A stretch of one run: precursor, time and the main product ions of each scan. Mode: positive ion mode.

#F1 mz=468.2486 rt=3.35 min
127.091 12
129.103 18
187.150 12
269.124 13
271.145 19
285.158 22
291.901 13
299.967 15
319.117 15
343.161 19
344.141 18
344.177 100
345.178 26
468.252 100

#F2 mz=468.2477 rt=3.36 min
180.102 17
212.130 20
213.141 10
225.139 15
270.133 23
271.142 21
281.137 16
285.158 30
298.170 17
343.162 22
344.116 10
344.174 65
345.174 13
468.246 100

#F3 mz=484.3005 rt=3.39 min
110.073 16
124.078 13
257.134 19
337.100 16
338.105 14
340.202 14
417.080 15
421.296 13
438.296 20
466.126 13
466.296 12
467.189 16
467.310 12
484.303 100

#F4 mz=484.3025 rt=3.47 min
105.052 8
111.069 7
159.081 6
180.095 9
200.988 7
337.110 22
339.071 6
394.001 11
409.045 7
419.088 8
439.106 7
465.250 7
466.282 10
484.299 100

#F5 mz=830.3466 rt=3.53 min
124.080 11
180.103 100
181.105 27
303.166 57
304.176 13
307.189 11
388.976 10
477.014 13
528.180 20
562.639 11
622.357 11
658.499 11
828.499 10
830.344 28

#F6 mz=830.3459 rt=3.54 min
124.066 11
140.073 10
177.802 12
180.101 100
181.104 14
219.071 9
303.172 57
404.088 11
405.122 10
506.245 9
581.191 13
619.815 12
684.494 9
830.347 25

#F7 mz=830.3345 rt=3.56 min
124.072 10
124.094 10
159.093 8
180.103 100
181.106 16
269.075 9
303.142 10
303.172 72
304.172 25
378.662 9
403.097 19
528.176 26
529.179 8
830.342 27

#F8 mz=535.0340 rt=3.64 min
144.086 7
183.952 8
188.074 15
201.962 9
278.986 7
293.961 5
301.980 8
302.988 58
303.993 6
319.993 7
348.977 29
349.979 6
533.042 6
535.035 100

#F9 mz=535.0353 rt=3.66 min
144.084 5
183.953 9
188.075 21
201.965 10
293.955 8
300.991 5
301.984 6
302.988 47
303.995 7
319.991 5
347.968 6
348.975 20
349.978 5
535.033 100

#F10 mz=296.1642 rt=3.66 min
124.075 100
125.084 62
138.096 30
147.118 19
193.994 22
194.988 33
211.122 37
224.130 21
244.209 30
260.157 23
264.095 24
266.157 25
270.142 27
279.689 19

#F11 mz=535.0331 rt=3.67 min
183.950 10
188.076 21
302.991 41
347.973 9
348.976 25
411.224 8
429.234 17
447.239 10
465.250 6
483.260 10
511.260 26
512.262 11
533.033 7
535.032 100

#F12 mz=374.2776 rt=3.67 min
95.085 9
115.122 10
119.083 9
133.099 10
145.099 15
211.148 15
213.164 16
247.168 16
303.233 14
337.253 23
338.252 9
355.265 100
356.268 18
374.279 25

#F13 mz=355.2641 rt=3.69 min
86.096 6
109.105 6
112.086 7
125.085 7
131.086 10
145.102 9
187.150 10
241.199 9
319.247 6
347.330 6
353.098 6
353.190 9
353.248 32
355.265 100

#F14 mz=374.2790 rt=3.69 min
133.102 19
137.094 10
147.117 25
185.136 17
199.148 12
211.146 11
217.158 10
247.173 21
261.186 11
319.251 13
337.260 26
355.262 100
356.268 27
374.279 18

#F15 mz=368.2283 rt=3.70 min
84.081 63
89.109 19
101.108 100
145.134 18
166.086 38
204.104 30
291.170 42
296.680 18
301.156 21
320.158 17
329.186 16
345.176 31
366.136 28
368.228 34

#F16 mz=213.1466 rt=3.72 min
84.935 6
84.960 10
123.077 5
130.085 7
132.933 6
147.988 14
152.012 7
159.012 5
162.009 14
182.018 7
196.995 8
201.937 9
203.028 5
213.147 100

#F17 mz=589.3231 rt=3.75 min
164.071 3
211.124 3
343.166 100
344.169 21
345.173 3
466.233 4
467.239 4

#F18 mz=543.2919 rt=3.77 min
156.078 78
172.953 46
227.034 53
287.070 51
297.161 70
298.163 55
419.220 100
420.234 64
421.235 79
422.243 79
471.485 51
492.320 67
510.319 52
540.302 56

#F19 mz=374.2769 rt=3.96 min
133.101 3
145.102 4
147.117 6
159.116 5
185.132 3
199.149 4
213.164 11
245.153 4
247.170 5
337.253 6
355.264 100
356.267 29
357.271 4
374.277 6

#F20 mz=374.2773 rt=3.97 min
119.085 7
135.117 4
145.101 10
147.117 6
159.117 4
161.130 5
175.152 4
199.149 5
213.163 11
227.179 5
245.154 5
355.263 100
356.266 37
374.273 8

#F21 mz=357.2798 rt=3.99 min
95.084 17
101.063 23
119.084 20
121.103 20
127.076 16
133.098 24
145.101 53
147.116 20
159.117 34
161.134 16
185.131 18
205.127 16
247.174 28
355.262 100

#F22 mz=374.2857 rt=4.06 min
119.085 13
133.100 25
147.120 14
161.132 13
193.118 13
201.163 14
213.164 15
225.167 14
247.172 34
259.167 14
261.187 35
262.195 16
355.263 100
356.264 32

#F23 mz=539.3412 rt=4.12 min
147.120 11
148.061 37
227.149 15
230.113 12
319.238 21
337.252 37
484.304 100
485.303 25
486.314 16
502.317 46
503.321 23
520.330 21
521.334 14
539.343 15

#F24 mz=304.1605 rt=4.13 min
124.073 13
126.089 10
131.089 12
148.077 100
149.053 9
149.080 10
166.093 16
167.141 9
180.099 17
246.058 9
251.965 13
259.123 11
273.161 48
292.171 14

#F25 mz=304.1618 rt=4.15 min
120.081 22
124.075 29
134.080 22
148.075 93
166.095 28
180.103 56
192.068 26
216.157 31
226.121 36
235.052 34
240.106 31
243.149 100
257.126 23
273.177 43

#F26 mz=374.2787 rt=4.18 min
119.083 20
133.102 14
147.116 31
161.132 11
169.101 11
211.147 22
229.160 23
245.154 12
247.170 21
259.170 12
337.253 20
355.262 100
356.264 30
374.279 47

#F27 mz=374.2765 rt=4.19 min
119.086 11
133.101 9
145.101 9
147.117 13
159.118 9
161.132 9
211.149 16
229.159 11
247.170 34
337.253 15
338.256 11
355.263 100
356.266 33
374.279 52

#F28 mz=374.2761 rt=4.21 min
105.069 14
133.100 28
145.098 13
147.118 30
185.132 21
187.147 14
195.136 14
211.152 19
213.163 13
247.170 44
337.259 19
355.263 100
356.266 49
374.276 32

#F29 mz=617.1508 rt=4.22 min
89.059 78
102.069 28
124.081 21
133.086 100
166.089 21
177.116 44
221.139 29
232.130 22
245.938 18
331.955 18
413.983 20
415.972 20
540.001 21
558.010 17

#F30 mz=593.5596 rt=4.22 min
89.059 19
102.065 6
124.079 6
133.088 16
177.112 14
207.787 4
343.166 100
344.168 35
346.198 5
465.219 6
466.233 8
467.236 7
590.305 10
591.314 74

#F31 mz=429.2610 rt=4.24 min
143.086 4
165.069 1
236.232 2
238.162 2
245.152 2
353.248 3
354.299 1
355.249 2
371.248 4
372.259 3
399.735 2
426.759 4
427.247 10
429.261 100

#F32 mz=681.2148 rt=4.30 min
87.045 33
89.059 74
102.067 26
117.088 17
124.082 39
133.086 100
146.091 17
168.105 32
177.113 81
188.104 27
199.126 23
221.139 50
232.137 21
265.168 21

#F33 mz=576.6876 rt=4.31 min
80.054 22
87.042 14
89.059 67
102.067 25
124.081 47
133.086 100
134.090 11
146.095 41
155.102 20
168.109 17
177.112 42
188.106 11
190.123 10
199.126 14

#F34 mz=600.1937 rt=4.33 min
80.054 25
87.044 20
89.059 85
102.067 27
124.081 58
133.086 100
144.078 16
146.095 31
155.099 25
168.105 17
177.112 66
190.120 21
199.126 19
221.139 28

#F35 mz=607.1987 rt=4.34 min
80.054 14
89.059 54
102.068 24
124.081 45
133.087 100
134.090 12
144.078 14
146.094 39
155.100 11
177.113 65
188.104 15
199.126 17
221.139 23
265.164 13

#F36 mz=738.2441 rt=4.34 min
80.055 17
87.043 19
89.060 48
117.093 18
131.071 24
133.085 100
177.113 54
188.103 18
199.127 36
210.116 19
221.138 27
243.127 17
265.160 21
309.181 17

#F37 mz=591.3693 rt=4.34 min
89.059 24
102.067 19
124.080 9
133.087 33
166.092 10
168.109 7
177.113 16
343.164 100
344.173 30
346.195 9
464.215 14
465.219 8
466.230 11
589.299 23

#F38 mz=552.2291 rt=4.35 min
80.053 12
89.059 21
102.068 12
124.081 15
146.096 14
177.109 12
395.229 22
413.235 52
414.238 14
431.242 27
493.191 33
511.204 46
529.211 100
530.219 39

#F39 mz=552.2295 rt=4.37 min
89.059 20
124.081 14
133.086 25
155.099 11
177.112 17
221.140 13
395.224 28
413.236 47
414.243 19
431.248 27
493.194 28
511.202 40
529.215 100
530.217 33

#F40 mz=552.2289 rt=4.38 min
89.059 10
102.068 12
133.086 14
395.227 26
413.236 54
414.238 15
431.247 28
432.254 8
449.255 9
493.190 20
511.201 46
512.203 11
529.212 100
530.211 33

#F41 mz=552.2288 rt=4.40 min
102.066 6
146.095 6
395.228 13
413.237 41
414.235 6
431.250 15
432.245 5
493.198 23
494.194 5
511.208 30
512.205 10
529.213 100
530.219 33
531.215 11

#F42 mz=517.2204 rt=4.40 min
80.054 14
133.086 6
142.891 7
142.939 100
146.095 9
147.074 7
177.115 6
187.059 7
197.081 7
201.166 6
221.146 6
480.201 7
515.243 7
517.222 57

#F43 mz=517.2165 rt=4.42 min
80.054 6
137.066 5
142.939 100
144.933 8
160.951 11
161.135 5
253.184 5
312.147 5
357.281 11
370.386 4
421.312 5
435.262 4
512.580 4
517.219 61

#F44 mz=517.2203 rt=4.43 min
142.939 100
144.933 8
163.114 3
223.010 3
236.063 3
243.219 3
357.282 8
358.296 5
397.201 3
453.322 3
503.340 4
515.220 4
515.292 5
517.221 62

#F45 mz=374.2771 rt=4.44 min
133.101 19
135.114 12
147.117 23
149.133 12
159.117 33
161.132 16
173.135 15
195.138 10
254.201 9
355.264 100
356.267 24
357.278 48
358.279 9
374.278 25

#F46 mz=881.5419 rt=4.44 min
159.113 5
165.125 5
197.130 5
337.251 10
353.258 5
355.194 5
355.263 89
356.267 16
357.272 18
373.272 100
374.276 30
391.288 19
409.292 67
410.302 13

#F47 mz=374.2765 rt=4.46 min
131.085 13
133.103 13
135.117 13
149.135 14
159.117 13
177.121 12
213.166 18
337.256 17
343.275 12
355.262 100
356.267 20
357.277 61
358.282 15
372.243 11

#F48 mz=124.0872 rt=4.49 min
79.054 5
84.048 4
122.019 3
124.085 100

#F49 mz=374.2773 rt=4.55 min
145.102 7
159.116 7
185.133 5
199.149 5
213.164 7
227.180 5
239.180 11
245.154 8
254.203 6
273.185 4
337.253 6
355.263 100
356.267 34
374.277 10

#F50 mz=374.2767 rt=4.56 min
145.102 6
159.117 7
185.133 5
199.149 6
213.164 7
227.180 4
239.180 10
245.154 7
254.203 6
273.185 4
337.253 5
355.263 100
356.267 31
374.276 10

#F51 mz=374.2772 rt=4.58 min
119.085 3
145.102 7
159.117 5
185.133 5
199.148 5
213.164 6
227.180 6
239.180 9
245.152 8
254.204 6
337.252 7
355.263 100
356.266 32
374.276 10

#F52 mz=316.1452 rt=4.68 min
124.077 24
149.060 60
150.065 7
166.085 8
180.103 100
196.063 11
204.036 9
222.047 12
224.053 7
240.054 25
258.065 9
259.075 8
303.171 26
304.167 8

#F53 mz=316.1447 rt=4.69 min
105.034 17
120.081 14
124.078 13
149.060 76
150.062 15
151.112 10
180.102 100
181.105 13
204.030 13
205.039 14
222.045 26
240.057 34
258.069 28
303.170 63

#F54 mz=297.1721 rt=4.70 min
110.062 16
125.082 29
126.091 37
131.073 31
154.076 59
164.070 14
166.087 100
179.090 21
180.103 67
211.127 18
235.131 50
237.137 16
246.156 14
271.138 21

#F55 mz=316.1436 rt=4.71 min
105.036 11
124.075 10
125.063 8
134.102 9
138.089 10
140.984 7
149.060 100
150.067 14
180.103 78
222.045 11
240.051 19
254.071 8
283.020 7
303.165 16

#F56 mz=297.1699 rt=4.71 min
110.062 11
122.095 12
124.076 12
125.079 13
126.090 21
131.074 23
154.076 29
160.020 8
163.087 7
164.070 9
166.086 100
172.088 18
180.100 38
271.141 14

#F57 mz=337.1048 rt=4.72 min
120.081 2
124.078 3
133.108 3
161.137 3
166.090 3
180.102 15
204.031 2
240.061 3
303.180 2
304.169 3
316.146 9
335.191 2
335.221 3
337.104 100

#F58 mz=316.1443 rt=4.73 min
105.033 14
122.059 9
124.077 30
149.059 100
180.105 73
181.108 17
222.043 11
237.033 13
240.058 12
258.063 15
272.148 14
279.135 12
300.304 9
303.171 24

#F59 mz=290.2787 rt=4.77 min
118.092 27
140.995 27
149.982 26
170.074 22
189.821 34
197.055 29
204.024 26
208.817 29
226.064 19
228.237 39
242.052 26
242.247 100
251.051 20
275.203 30

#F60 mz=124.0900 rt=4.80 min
113.964 3
124.086 100

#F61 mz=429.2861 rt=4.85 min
79.051 7
85.028 8
109.098 10
129.072 9
145.028 8
161.131 8
213.169 12
242.802 9
254.196 19
350.954 8
387.230 9
413.170 7
413.302 93
429.280 100

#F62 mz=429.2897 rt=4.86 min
119.085 15
133.102 12
143.077 11
145.103 21
192.952 16
240.178 15
244.115 12
267.199 16
287.132 16
368.299 11
411.298 22
413.307 92
427.209 14
429.283 100

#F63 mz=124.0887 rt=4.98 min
107.054 6
124.087 100

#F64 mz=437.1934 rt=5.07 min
160.111 3
169.048 3
283.245 3
292.975 3
303.116 2
339.224 2
344.988 2
360.261 2
366.089 2
375.181 4
375.966 2
415.502 2
435.292 2
437.192 100

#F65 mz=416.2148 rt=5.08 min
105.067 9
119.085 100
135.080 16
147.107 7
157.094 7
165.003 8
179.144 6
180.062 7
182.065 9
205.026 9
309.245 7
337.186 7
342.888 8
397.369 9

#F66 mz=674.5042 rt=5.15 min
117.088 30
175.133 57
184.076 21
195.104 19
203.039 19
242.115 17
291.217 20
310.702 22
405.971 17
489.027 16
532.866 18
627.244 18
658.485 22
674.506 100

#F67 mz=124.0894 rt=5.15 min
99.943 4
109.036 5
124.087 100

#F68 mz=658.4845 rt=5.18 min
115.074 13
117.091 100
118.096 12
126.020 11
135.090 10
161.016 14
166.092 12
175.135 46
233.173 27
234.183 14
291.217 14
318.175 12
330.991 9
357.135 12

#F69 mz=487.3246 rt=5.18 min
162.112 17
166.078 8
173.077 11
189.150 9
215.020 8
257.145 9
348.148 11
357.298 9
363.049 8
391.090 8
426.682 8
484.298 9
485.274 9
487.323 100

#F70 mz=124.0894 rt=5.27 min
83.057 14
107.057 5
109.960 4
124.087 100

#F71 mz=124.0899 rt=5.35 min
84.080 5
124.087 100

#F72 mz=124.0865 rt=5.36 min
83.057 2
124.087 100

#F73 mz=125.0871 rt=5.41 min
83.064 26
84.958 100
123.054 34

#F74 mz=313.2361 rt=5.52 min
112.999 4
123.043 7
149.059 17
150.060 8
181.119 5
183.082 4
216.052 5
248.172 5
254.959 5
265.253 5
273.006 5
296.294 4
297.138 4
313.233 100

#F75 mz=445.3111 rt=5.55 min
115.074 9
148.057 8
149.020 9
156.979 10
174.990 7
258.972 9
286.957 11
376.896 9
400.988 10
417.927 8
425.281 10
427.244 8
443.348 12
445.311 100

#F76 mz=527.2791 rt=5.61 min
89.058 11
142.027 26
142.940 100
185.181 7
230.136 8
235.069 7
319.081 9
341.297 9
341.321 14
364.204 9
385.356 13
493.385 8
508.305 11
522.524 8

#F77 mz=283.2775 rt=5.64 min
97.103 50
137.016 44
139.076 67
149.056 39
149.130 52
168.868 39
220.080 54
224.097 44
252.270 100
253.274 39
258.134 52
261.171 43
268.262 44
276.996 59

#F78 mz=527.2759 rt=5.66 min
83.085 8
86.882 7
89.059 7
142.029 23
142.938 100
149.131 10
155.020 6
159.009 8
160.947 10
161.135 10
341.302 14
342.316 9
478.224 6
525.356 8

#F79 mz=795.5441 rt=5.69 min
115.069 2
117.090 2
131.070 2
142.936 5
209.020 2
311.192 3
351.149 2
362.688 2
436.116 2
499.721 2
518.692 2
527.276 2
545.280 3
795.546 100

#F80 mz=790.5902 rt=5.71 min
159.120 21
175.146 19
184.070 38
201.104 16
250.115 21
295.153 18
352.903 17
373.914 22
520.974 18
611.110 19
717.538 24
761.659 25
773.556 18
790.583 100

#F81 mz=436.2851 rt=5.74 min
99.079 10
183.044 11
198.962 9
210.901 9
248.033 9
267.216 9
268.264 12
272.876 9
282.285 16
299.229 23
299.258 100
317.957 11
422.262 31
436.281 41

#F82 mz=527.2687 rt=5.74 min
120.085 8
142.025 22
142.938 100
156.041 11
184.080 10
324.983 7
339.292 11
367.335 8
385.342 8
395.168 7
478.223 7
493.301 7
525.254 12
527.272 23

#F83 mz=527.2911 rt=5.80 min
101.076 8
133.104 9
142.939 100
321.156 8
341.304 35
356.964 9
385.353 9
422.290 8
440.339 7
456.516 7
462.752 8
477.293 8
525.384 15
527.285 18

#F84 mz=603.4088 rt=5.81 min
341.299 14
343.184 10
415.180 12
452.223 14
513.104 11
520.937 10
526.327 10
539.273 18
557.285 36
558.282 19
561.359 13
580.296 15
600.376 10
603.414 100

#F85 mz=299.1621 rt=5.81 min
81.058 38
88.037 22
121.109 29
163.109 27
191.030 28
194.114 28
238.953 22
252.268 54
263.210 22
270.289 24
281.281 26
282.276 100
283.280 35
284.297 53

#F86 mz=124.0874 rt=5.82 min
123.093 28
123.118 4
124.010 5
124.038 5
124.057 8
124.087 100

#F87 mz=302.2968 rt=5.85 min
97.099 17
136.929 14
180.103 23
239.157 15
240.242 17
254.287 37
255.289 25
266.286 14
270.286 21
282.275 30
284.295 100
285.297 23
300.253 17
300.292 72

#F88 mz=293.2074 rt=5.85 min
112.987 62
123.061 65
125.020 67
156.989 77
161.068 57
174.031 52
189.046 45
195.134 47
215.928 45
221.121 100
225.972 55
234.931 45
277.213 62
291.124 42

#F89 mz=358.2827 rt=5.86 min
84.113 17
95.086 20
109.103 34
121.103 16
135.113 23
149.131 25
157.126 14
161.133 100
181.127 15
204.182 18
223.169 19
275.207 15
276.145 18
358.285 30

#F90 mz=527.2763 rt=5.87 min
109.100 7
142.915 6
142.940 100
233.049 7
239.128 6
314.146 7
330.910 7
337.125 8
342.306 14
384.696 10
409.299 6
421.266 6
512.976 7
527.276 25

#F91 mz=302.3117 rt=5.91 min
91.051 7
95.086 18
97.106 8
98.103 6
180.100 7
229.870 5
254.284 15
254.301 13
255.290 6
270.283 8
282.287 13
284.294 100
285.299 18
300.287 19

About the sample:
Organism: Homo sapiens
MS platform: impact
Study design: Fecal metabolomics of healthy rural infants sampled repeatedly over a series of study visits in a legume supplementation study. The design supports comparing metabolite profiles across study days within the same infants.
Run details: method: C18 reverse phase, ESI positive, Maxis Impact HD; time: day 6; clinical group: healthy; material: feces; extract: ethanol-water (9:1)
Dataset: Malawi Legume Study
